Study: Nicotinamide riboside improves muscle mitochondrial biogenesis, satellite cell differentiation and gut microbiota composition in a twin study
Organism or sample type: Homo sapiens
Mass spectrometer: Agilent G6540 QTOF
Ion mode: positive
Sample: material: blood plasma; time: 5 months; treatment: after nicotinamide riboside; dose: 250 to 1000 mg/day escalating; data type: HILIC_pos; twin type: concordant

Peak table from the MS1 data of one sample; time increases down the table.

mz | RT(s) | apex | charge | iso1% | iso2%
289.292 | 117 | 5.9e2 | - | - | -
440.382 | 117 | 5.7e2 | - | - | -
422.346 | 117 | 5.1e2 | - | - | -
347.317 | 117 | 5.0e2 | - | - | -
313.155 | 118 | 1.1e3 | - | - | -
192.105 | 118 | 1.0e3 | - | - | -
112.040 | 118 | 8.0e2 | - | - | -
162.127 | 118 | 6.3e2 | - | - | -
310.165 | 118 | 5.0e2 | - | - | -
452.276 | 118 | 4.6e2 | - | - | -
369.348 | 118 | 3.9e2 | - | - | -
311.168 | 118 | 3.8e2 | - | - | -
319.283 | 118 | 3.7e2 | - | - | -
483.408 | 118 | 1.4e3 | - | - | -
570.256 | 118 | 7.6e2 | - | - | -
806.569 | 118 | 6.6e2 | - | - | -
150.127 | 118 | 6.1e2 | - | - | -
498.351 | 118 | 5.7e2 | - | - | -
210.158 | 118 | 5.5e2 | - | - | -
508.340 | 118 | 4.4e2 | - | - | -
1051.576 | 119 | 1.1e3 | 1 | 65 | 34
312.326 | 119 | 1.1e3 | - | - | -
564.247 | 119 | 1.0e3 | - | - | -
1049.559 | 119 | 5.9e2 | 1 | 77 | -
133.077 | 119 | 5.1e2 | - | - | -
364.141 | 119 | 4.9e2 | - | - | -
453.341 | 119 | 3.7e2 | - | - | -
1027.578 | 120 | 1.2e3 | 1 | 54 | 47
472.378 | 120 | 4.8e2 | - | - | -
290.104 | 120 | 4.4e2 | - | - | -
746.563 | 120 | 3.7e2 | - | - | -
550.289 | 120 | 1.2e3 | 1 | 43 | -
336.320 | 120 | 7.2e2 | - | - | -
272.234 | 120 | 5.9e2 | - | - | -
361.274 | 120 | 5.6e2 | - | - | -
398.373 | 120 | 4.4e2 | - | - | -
1003.579 | 121 | 1.8e3 | 1 | 68 | 46
540.248 | 121 | 1.3e3 | - | - | -
227.173 | 121 | 1.0e3 | - | - | -
546.256 | 121 | 7.9e2 | 1 | 40 | -
